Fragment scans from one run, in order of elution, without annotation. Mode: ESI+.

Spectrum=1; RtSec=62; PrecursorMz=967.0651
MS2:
[104.105, 6]
[127.982, 7]
[148.035, 7]
[181.080, 5]
[451.910, 8]
[507.498, 5]
[553.931, 8]
[591.788, 8]
[606.854, 4]
[613.876, 10]
[619.133, 7]
[626.082, 6]
[636.962, 6]
[644.000, 4]
[655.889, 6]
[662.943, 5]
[677.957, 7]
[699.675, 4]
[767.638, 7]
[796.898, 7]
[802.863, 4]
[803.956, 6]
[804.858, 5]
[867.308, 5]
[914.588, 4]
[916.368, 5]
[919.204, 4]
[921.834, 5]
[922.011, 100]
[922.146, 12]
[923.021, 17]
[923.143, 5]
[923.851, 5]
[923.999, 6]
[925.021, 6]
[926.463, 5]

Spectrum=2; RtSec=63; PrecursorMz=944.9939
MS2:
[170.953, 28]
[294.192, 25]
[359.190, 19]
[413.991, 31]
[436.830, 21]
[494.846, 12]
[534.736, 25]
[556.877, 24]
[559.860, 14]
[571.985, 27]
[592.726, 29]
[596.900, 22]
[610.728, 23]
[612.823, 19]
[623.930, 29]
[652.528, 18]
[652.766, 28]
[654.794, 12]
[656.739, 15]
[691.878, 17]
[704.642, 26]
[708.912, 16]
[710.697, 16]
[721.928, 13]
[779.636, 23]
[805.100, 28]
[813.713, 18]
[892.284, 31]
[894.827, 12]
[909.803, 19]
[916.380, 15]
[921.779, 35]
[940.931, 14]
[944.993, 100]

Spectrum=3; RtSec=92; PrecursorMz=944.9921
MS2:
[413.926, 50]
[431.330, 50]
[460.726, 46]
[540.876, 34]
[608.751, 39]
[626.112, 37]
[628.975, 65]
[635.949, 57]
[654.942, 35]
[666.023, 43]
[667.614, 44]
[686.670, 65]
[689.053, 28]
[708.823, 48]
[759.126, 28]
[769.799, 35]
[777.839, 44]
[910.655, 33]
[933.726, 34]
[938.226, 29]
[941.371, 46]
[942.737, 87]
[944.999, 100]

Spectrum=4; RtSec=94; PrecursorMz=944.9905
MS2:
[211.058, 19]
[224.042, 18]
[242.098, 22]
[451.239, 10]
[515.780, 15]
[560.133, 23]
[577.164, 11]
[650.686, 11]
[677.771, 16]
[689.162, 12]
[689.679, 10]
[723.670, 22]
[737.462, 15]
[743.754, 16]
[751.559, 16]
[764.739, 18]
[776.708, 11]
[789.860, 21]
[803.483, 16]
[843.975, 15]
[860.607, 17]
[903.578, 11]
[925.973, 23]
[933.623, 15]
[944.980, 100]

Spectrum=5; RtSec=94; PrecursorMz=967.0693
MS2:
[109.028, 12]
[114.892, 10]
[137.035, 10]
[140.899, 8]
[169.991, 7]
[242.089, 7]
[267.119, 7]
[382.846, 11]
[478.886, 8]
[486.976, 9]
[551.650, 10]
[589.812, 8]
[597.804, 7]
[650.919, 5]
[671.657, 5]
[677.740, 6]
[689.063, 7]
[757.675, 5]
[781.614, 4]
[796.842, 7]
[829.096, 5]
[829.354, 6]
[830.745, 5]
[884.718, 9]
[902.270, 5]
[909.575, 6]
[915.448, 6]
[921.617, 4]
[921.998, 100]
[922.157, 7]
[922.227, 7]
[923.010, 62]
[924.002, 6]
[930.097, 5]
[930.273, 8]
[961.950, 4]

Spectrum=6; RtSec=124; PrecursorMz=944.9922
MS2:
[175.035, 33]
[179.050, 25]
[203.035, 38]
[292.963, 42]
[414.493, 42]
[425.234, 29]
[475.039, 27]
[554.371, 49]
[570.930, 38]
[587.189, 20]
[607.319, 24]
[664.147, 28]
[693.684, 39]
[746.657, 33]
[751.134, 37]
[755.067, 24]
[777.651, 19]
[777.967, 22]
[817.933, 22]
[943.256, 34]
[945.002, 100]

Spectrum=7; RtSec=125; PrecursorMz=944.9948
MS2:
[173.047, 46]
[319.097, 33]
[502.869, 28]
[506.491, 37]
[561.131, 35]
[609.899, 31]
[613.798, 49]
[657.580, 21]
[658.743, 55]
[662.012, 23]
[673.116, 38]
[690.295, 28]
[693.621, 25]
[707.844, 24]
[710.046, 44]
[725.677, 19]
[735.176, 28]
[757.259, 36]
[814.746, 48]
[821.023, 38]
[865.144, 35]
[869.594, 39]
[876.124, 20]
[881.369, 31]
[886.901, 26]
[907.299, 27]
[923.386, 21]
[942.780, 28]
[943.202, 19]
[944.991, 100]

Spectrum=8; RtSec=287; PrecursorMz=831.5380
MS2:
[141.100, 6]
[171.102, 6]
[185.063, 6]
[187.146, 8]
[229.116, 6]
[252.078, 7]
[274.852, 7]
[291.814, 6]
[307.145, 8]
[355.073, 7]
[371.263, 6]
[375.654, 8]
[386.226, 6]
[387.212, 9]
[391.207, 6]
[406.170, 8]
[407.196, 8]
[409.172, 7]
[414.194, 6]
[421.185, 7]
[423.235, 9]
[423.308, 6]
[424.758, 7]
[425.244, 8]
[425.754, 6]
[427.266, 100]
[428.268, 23]
[429.186, 7]
[430.885, 6]
[431.204, 6]
[445.234, 12]
[447.259, 8]
[451.264, 7]
[461.208, 6]
[503.552, 7]
[751.990, 6]

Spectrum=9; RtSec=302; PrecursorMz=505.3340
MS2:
[81.032, 12]
[85.026, 10]
[91.004, 11]
[121.031, 9]
[132.012, 14]
[133.060, 10]
[133.956, 12]
[147.113, 10]
[151.108, 9]
[162.026, 12]
[177.063, 10]
[181.024, 9]
[187.064, 11]
[194.108, 9]
[200.049, 10]
[212.125, 10]
[241.069, 9]
[244.045, 10]
[245.049, 11]
[255.044, 12]
[258.912, 10]
[259.018, 11]
[267.085, 13]
[333.085, 9]
[333.169, 10]
[333.212, 10]
[337.022, 12]
[343.155, 10]
[345.379, 12]
[361.152, 10]
[373.196, 12]
[411.262, 9]
[429.310, 13]
[486.262, 10]
[503.255, 10]
[505.332, 100]

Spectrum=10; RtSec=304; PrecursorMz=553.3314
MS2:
[44.959, 13]
[86.094, 11]
[104.108, 17]
[125.001, 10]
[129.107, 9]
[132.119, 9]
[140.068, 10]
[141.072, 11]
[151.008, 11]
[151.813, 11]
[153.025, 12]
[155.009, 10]
[161.948, 11]
[167.023, 9]
[172.908, 11]
[181.098, 10]
[184.072, 100]
[198.061, 10]
[201.971, 12]
[205.091, 12]
[225.072, 10]
[236.016, 10]
[258.104, 9]
[292.140, 9]
[304.098, 10]
[314.903, 9]
[358.275, 10]
[391.250, 10]
[394.177, 11]
[399.224, 10]
[436.041, 10]
[437.183, 11]
[471.999, 10]
[500.105, 10]
[534.217, 9]
[539.084, 11]

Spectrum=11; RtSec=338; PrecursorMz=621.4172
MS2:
[128.967, 10]
[138.073, 8]
[164.921, 8]
[179.071, 8]
[184.076, 12]
[218.016, 8]
[239.101, 9]
[240.092, 12]
[247.939, 8]
[252.883, 8]
[273.966, 11]
[283.052, 12]
[285.885, 9]
[319.179, 8]
[320.929, 10]
[329.135, 11]
[341.089, 9]
[348.170, 11]
[350.210, 8]
[367.092, 9]
[367.252, 12]
[381.133, 9]
[391.255, 8]
[397.159, 9]
[405.232, 9]
[413.207, 9]
[431.017, 8]
[459.260, 9]
[469.106, 10]
[476.323, 8]
[477.152, 8]
[478.004, 9]
[486.117, 10]
[497.224, 9]
[539.998, 10]
[621.418, 100]

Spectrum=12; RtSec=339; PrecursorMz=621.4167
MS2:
[114.058, 14]
[133.103, 10]
[184.072, 12]
[192.037, 10]
[205.125, 16]
[256.268, 10]
[269.105, 10]
[281.033, 9]
[282.113, 10]
[294.053, 15]
[306.971, 10]
[309.725, 9]
[332.056, 13]
[337.117, 9]
[339.217, 16]
[341.239, 11]
[353.169, 9]
[358.163, 10]
[362.147, 11]
[365.145, 13]
[371.229, 14]
[381.222, 12]
[389.166, 14]
[405.157, 12]
[411.210, 12]
[424.148, 9]
[424.214, 11]
[427.200, 11]
[476.349, 9]
[489.128, 11]
[503.525, 10]
[511.114, 11]
[528.979, 10]
[564.253, 10]
[598.986, 10]
[621.417, 100]

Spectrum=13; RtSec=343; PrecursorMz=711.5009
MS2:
[111.049, 3]
[173.099, 4]
[184.071, 3]
[199.170, 3]
[218.980, 3]
[221.129, 4]
[240.135, 4]
[242.940, 4]
[253.098, 4]
[253.146, 3]
[260.100, 3]
[277.107, 4]
[305.190, 3]
[323.108, 3]
[357.162, 3]
[363.209, 3]
[364.214, 4]
[365.224, 11]
[365.300, 3]
[366.654, 3]
[366.757, 4]
[367.245, 100]
[367.876, 3]
[368.248, 30]
[369.183, 3]
[369.244, 5]
[405.217, 4]
[419.258, 4]
[420.259, 3]
[454.259, 4]
[462.699, 3]
[511.042, 3]
[516.110, 3]
[580.982, 4]
[628.038, 3]
[709.463, 3]

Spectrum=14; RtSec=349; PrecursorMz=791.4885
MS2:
[120.078, 1]
[129.107, 1]
[131.083, 1]
[155.100, 1]
[174.988, 1]
[179.140, 1]
[181.088, 1]
[182.114, 1]
[184.071, 2]
[229.143, 2]
[251.167, 1]
[265.093, 1]
[274.055, 1]
[277.213, 2]
[351.252, 2]
[351.341, 1]
[365.194, 1]
[369.194, 2]
[374.076, 1]
[401.190, 2]
[403.209, 1]
[403.299, 1]
[405.223, 15]
[406.229, 7]
[407.208, 1]
[407.238, 2]
[408.996, 2]
[409.108, 2]
[409.256, 100]
[409.754, 1]
[410.259, 11]
[411.268, 1]
[419.189, 1]
[447.227, 2]
[449.254, 2]
[473.762, 1]

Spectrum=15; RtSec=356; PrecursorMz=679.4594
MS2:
[159.117, 8]
[161.000, 11]
[183.151, 10]
[184.072, 21]
[184.099, 9]
[193.132, 10]
[203.077, 11]
[217.066, 11]
[241.075, 10]
[279.080, 9]
[281.136, 8]
[302.133, 11]
[303.121, 8]
[311.042, 11]
[317.158, 9]
[317.919, 10]
[319.037, 9]
[321.110, 9]
[333.164, 9]
[333.252, 9]
[335.211, 10]
[354.141, 9]
[360.884, 9]
[369.202, 10]
[375.226, 9]
[377.196, 9]
[407.160, 8]
[427.195, 9]
[433.236, 9]
[459.234, 9]
[466.221, 10]
[515.965, 8]
[523.342, 8]
[676.261, 9]
[676.974, 10]
[679.459, 100]

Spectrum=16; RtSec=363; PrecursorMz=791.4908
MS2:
[149.009, 6]
[164.934, 7]
[184.074, 8]
[191.074, 8]
[257.099, 6]
[288.084, 5]
[305.302, 6]
[340.887, 6]
[367.778, 6]
[381.191, 6]
[392.246, 6]
[403.206, 6]
[403.249, 6]
[405.226, 13]
[405.762, 6]
[406.230, 12]
[406.270, 6]
[406.964, 5]
[407.239, 100]
[408.245, 36]
[409.252, 27]
[425.250, 6]
[429.252, 6]
[433.243, 7]
[434.273, 6]
[447.253, 7]
[451.087, 8]
[473.144, 6]
[475.174, 6]
[488.921, 5]
[523.788, 5]
[592.301, 7]
[593.109, 6]
[699.145, 6]
[747.282, 6]
[781.903, 6]

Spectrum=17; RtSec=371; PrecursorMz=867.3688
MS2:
[116.125, 9]
[175.035, 7]
[184.074, 9]
[224.096, 7]
[262.131, 7]
[288.213, 8]
[336.162, 7]
[386.238, 7]
[394.671, 8]
[402.262, 7]
[407.231, 7]
[427.130, 7]
[437.196, 28]
[438.189, 10]
[438.217, 8]
[448.234, 11]
[450.250, 8]
[450.311, 8]
[452.224, 7]
[453.167, 100]
[453.247, 8]
[454.173, 33]
[455.164, 27]
[456.164, 9]
[457.001, 7]
[457.030, 7]
[457.252, 12]
[459.848, 8]
[480.728, 7]
[490.294, 7]
[529.148, 8]
[561.796, 9]
[689.314, 7]
[705.403, 9]
[808.993, 7]
[828.439, 9]

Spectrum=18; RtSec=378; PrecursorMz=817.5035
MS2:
[184.075, 11]
[218.098, 12]
[261.040, 13]
[262.220, 13]
[279.010, 12]
[281.149, 14]
[293.184, 12]
[295.220, 11]
[329.121, 12]
[348.074, 10]
[363.227, 12]
[365.221, 13]
[367.184, 12]
[368.049, 14]
[377.266, 14]
[405.185, 11]
[405.714, 12]
[406.655, 15]
[407.237, 68]
[407.315, 21]
[408.244, 38]
[409.246, 13]
[428.252, 10]
[429.220, 25]
[429.286, 13]
[431.240, 27]
[433.255, 100]
[434.260, 26]
[435.273, 27]
[436.340, 13]
[437.199, 33]
[445.263, 11]
[453.137, 12]
[479.266, 11]
[585.754, 12]
[784.462, 12]

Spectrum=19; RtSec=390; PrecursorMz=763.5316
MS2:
[95.082, 5]
[104.108, 3]
[179.974, 3]
[184.073, 5]
[240.098, 3]
[257.051, 3]
[261.224, 3]
[301.086, 3]
[319.229, 3]
[367.184, 3]
[386.218, 3]
[388.977, 4]
[389.227, 5]
[389.290, 3]
[390.230, 3]
[391.247, 13]
[391.298, 3]
[391.919, 4]
[392.251, 6]
[393.259, 100]
[394.264, 25]
[395.273, 4]
[399.178, 6]
[399.253, 3]
[407.237, 9]
[408.243, 3]
[423.305, 4]
[425.193, 3]
[427.208, 3]
[456.219, 3]
[457.166, 3]
[478.290, 3]
[505.338, 3]
[507.247, 3]
[575.814, 3]
[719.351, 3]

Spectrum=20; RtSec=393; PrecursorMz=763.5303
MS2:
[58.929, 4]
[102.947, 5]
[104.106, 5]
[152.898, 6]
[155.006, 5]
[184.073, 28]
[185.074, 4]
[249.104, 5]
[253.171, 5]
[281.223, 5]
[331.350, 5]
[341.144, 4]
[342.081, 5]
[347.212, 4]
[348.419, 5]
[387.201, 5]
[389.229, 16]
[391.243, 32]
[391.298, 5]
[392.252, 10]
[393.259, 100]
[394.264, 22]
[395.270, 5]
[396.269, 6]
[397.212, 5]
[407.241, 9]
[426.900, 5]
[427.216, 5]
[451.298, 5]
[457.250, 8]
[490.091, 5]
[496.258, 4]
[531.226, 5]
[662.248, 5]
[747.065, 5]
[761.464, 5]

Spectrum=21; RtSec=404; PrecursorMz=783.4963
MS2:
[175.132, 5]
[184.072, 37]
[199.100, 6]
[216.083, 6]
[276.145, 6]
[337.299, 6]
[355.186, 5]
[372.904, 8]
[389.997, 6]
[391.245, 100]
[392.249, 8]
[393.244, 7]
[395.270, 5]
[400.088, 5]
[401.206, 5]
[407.256, 5]
[407.417, 6]
[409.269, 5]
[413.225, 18]
[414.236, 15]
[415.244, 65]
[416.166, 5]
[416.249, 8]
[417.239, 7]
[418.253, 5]
[421.332, 5]
[433.236, 8]
[433.749, 5]
[439.233, 6]
[476.270, 11]
[477.269, 6]
[479.756, 5]
[637.399, 5]
[704.886, 7]
[751.418, 5]
[781.417, 5]

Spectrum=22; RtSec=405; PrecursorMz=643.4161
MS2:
[125.000, 6]
[184.075, 19]
[205.262, 5]
[213.113, 5]
[221.094, 5]
[224.134, 7]
[246.236, 6]
[265.103, 5]
[267.113, 5]
[279.249, 8]
[295.220, 8]
[313.272, 5]
[322.144, 6]
[326.120, 5]
[330.121, 6]
[331.181, 7]
[333.202, 100]
[334.208, 32]
[335.153, 5]
[335.207, 5]
[336.209, 6]
[337.225, 5]
[348.226, 5]
[349.161, 5]
[351.207, 6]
[355.189, 6]
[373.208, 5]
[380.908, 6]
[384.224, 6]
[390.166, 5]
[441.254, 5]
[451.235, 5]
[467.213, 7]
[469.286, 6]
[481.282, 6]
[490.166, 6]

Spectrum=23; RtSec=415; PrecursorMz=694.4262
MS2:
[105.974, 7]
[168.042, 7]
[174.953, 7]
[184.074, 100]
[185.077, 10]
[193.997, 7]
[240.098, 6]
[260.132, 6]
[306.118, 7]
[313.290, 6]
[313.321, 7]
[333.201, 8]
[339.288, 6]
[343.166, 6]
[347.218, 14]
[348.222, 12]
[349.235, 7]
[350.233, 8]
[352.956, 6]
[372.219, 7]
[387.211, 10]
[389.225, 10]
[411.084, 6]
[433.289, 8]
[457.247, 6]
[462.289, 6]
[478.332, 6]
[504.350, 6]
[508.748, 8]
[511.307, 6]
[557.525, 6]
[633.380, 6]
[637.399, 6]
[658.396, 12]
[692.431, 10]
[694.425, 10]

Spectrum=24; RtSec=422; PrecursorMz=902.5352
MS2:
[86.099, 10]
[181.797, 9]
[184.073, 100]
[184.776, 9]
[185.077, 20]
[195.009, 9]
[217.122, 7]
[233.181, 8]
[238.119, 8]
[245.086, 7]
[313.272, 8]
[389.213, 7]
[393.262, 7]
[393.719, 9]
[419.270, 8]
[421.308, 7]
[483.346, 9]
[494.126, 7]
[525.400, 8]
[533.272, 7]
[539.089, 8]
[555.223, 7]
[580.361, 8]
[602.392, 9]
[626.336, 7]
[631.161, 7]
[636.370, 7]
[718.450, 7]
[763.411, 7]
[792.466, 8]
[866.501, 8]
[883.560, 7]
[884.533, 8]
[900.514, 23]
[900.636, 12]
[902.525, 33]

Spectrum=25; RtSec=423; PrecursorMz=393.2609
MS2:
[86.098, 9]
[91.055, 8]
[92.063, 8]
[95.086, 8]
[105.067, 6]
[125.001, 14]
[135.095, 6]
[136.933, 7]
[142.077, 7]
[149.023, 6]
[153.020, 7]
[153.954, 9]
[156.050, 6]
[159.079, 10]
[169.100, 8]
[177.055, 7]
[182.116, 7]
[184.070, 10]
[187.154, 7]
[196.066, 10]
[208.088, 8]
[240.104, 6]
[241.051, 6]
[248.057, 8]
[261.053, 6]
[283.049, 6]
[305.250, 6]
[311.200, 7]
[319.218, 11]
[322.133, 6]
[333.252, 7]
[349.232, 6]
[350.180, 7]
[359.243, 7]
[391.245, 8]
[393.261, 100]

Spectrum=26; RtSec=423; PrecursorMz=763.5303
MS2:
[180.161, 5]
[184.074, 37]
[185.076, 5]
[193.090, 4]
[200.108, 3]
[205.031, 4]
[222.094, 3]
[225.249, 3]
[271.088, 4]
[301.210, 4]
[317.165, 4]
[330.395, 4]
[331.190, 4]
[353.151, 4]
[368.904, 4]
[371.211, 4]
[387.209, 3]
[387.250, 4]
[387.716, 4]
[391.235, 4]
[393.261, 100]
[394.263, 32]
[437.217, 4]
[461.738, 4]
[499.341, 4]
[507.187, 4]
[577.361, 3]
[581.350, 3]
[599.273, 3]
[603.295, 3]
[611.299, 3]
[648.378, 3]
[696.268, 4]
[697.412, 3]
[706.734, 4]
[760.429, 4]

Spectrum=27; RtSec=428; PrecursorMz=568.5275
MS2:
[125.015, 5]
[163.072, 4]
[177.127, 3]
[184.073, 33]
[185.081, 7]
[185.114, 4]
[192.111, 3]
[193.030, 5]
[207.094, 4]
[215.853, 4]
[221.766, 3]
[242.070, 3]
[242.191, 3]
[242.283, 100]
[243.286, 17]
[243.992, 4]
[244.284, 4]
[282.163, 3]
[283.263, 3]
[301.231, 4]
[311.189, 4]
[317.209, 5]
[326.871, 4]
[339.171, 4]
[340.307, 3]
[388.205, 4]
[393.140, 3]
[399.233, 3]
[423.312, 4]
[435.307, 3]
[448.200, 3]
[478.364, 3]
[482.429, 4]
[511.283, 5]
[527.042, 4]
[529.344, 3]

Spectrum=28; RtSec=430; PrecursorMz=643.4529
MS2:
[56.034, 2]
[98.982, 1]
[131.925, 2]
[136.071, 1]
[145.102, 2]
[163.108, 2]
[184.073, 7]
[185.074, 2]
[185.098, 2]
[196.977, 1]
[208.122, 2]
[220.043, 2]
[251.167, 2]
[277.015, 1]
[279.093, 2]
[303.048, 1]
[313.275, 1]
[315.186, 2]
[317.073, 3]
[317.115, 2]
[317.208, 100]
[318.212, 18]
[318.267, 2]
[319.214, 3]
[347.221, 3]
[349.235, 67]
[349.296, 2]
[349.788, 2]
[350.236, 15]
[351.181, 1]
[351.240, 5]
[351.282, 3]
[477.712, 2]
[478.326, 3]
[479.330, 2]
[583.870, 1]

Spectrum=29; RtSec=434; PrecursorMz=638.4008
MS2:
[111.120, 9]
[163.030, 8]
[170.894, 8]
[180.067, 8]
[184.074, 100]
[185.072, 18]
[186.076, 9]
[191.827, 10]
[195.134, 7]
[196.971, 8]
[201.130, 7]
[217.192, 8]
[224.095, 10]
[228.203, 7]
[265.197, 8]
[277.216, 13]
[278.225, 8]
[314.283, 9]
[315.006, 9]
[317.209, 23]
[317.805, 7]
[318.209, 25]
[326.174, 8]
[341.208, 48]
[342.212, 10]
[343.224, 20]
[344.227, 8]
[345.202, 11]
[349.233, 28]
[350.233, 10]
[385.129, 8]
[420.716, 7]
[465.234, 7]
[478.325, 10]
[561.390, 9]
[638.406, 8]

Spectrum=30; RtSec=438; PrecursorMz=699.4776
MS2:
[104.112, 4]
[137.059, 4]
[137.884, 4]
[142.877, 4]
[174.040, 5]
[184.075, 21]
[184.817, 4]
[185.069, 5]
[202.987, 4]
[215.996, 4]
[218.005, 5]
[233.112, 5]
[244.060, 4]
[255.155, 4]
[273.191, 4]
[277.141, 4]
[336.107, 4]
[337.267, 4]
[339.191, 5]
[341.187, 4]
[342.309, 4]
[345.187, 4]
[349.235, 100]
[350.238, 26]
[357.154, 4]
[369.191, 5]
[371.294, 4]
[373.235, 36]
[374.239, 15]
[375.251, 8]
[407.276, 7]
[478.329, 6]
[560.327, 4]
[639.323, 6]
[644.385, 4]
[697.696, 4]

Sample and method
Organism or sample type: Mus musculus
MS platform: maXis
Run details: extract: ethanol-water (9:1); sex: female; health: healthy; method: extraction ethanol-water (9:1); C18 positive ESI; genotype: specific pathogen free
Data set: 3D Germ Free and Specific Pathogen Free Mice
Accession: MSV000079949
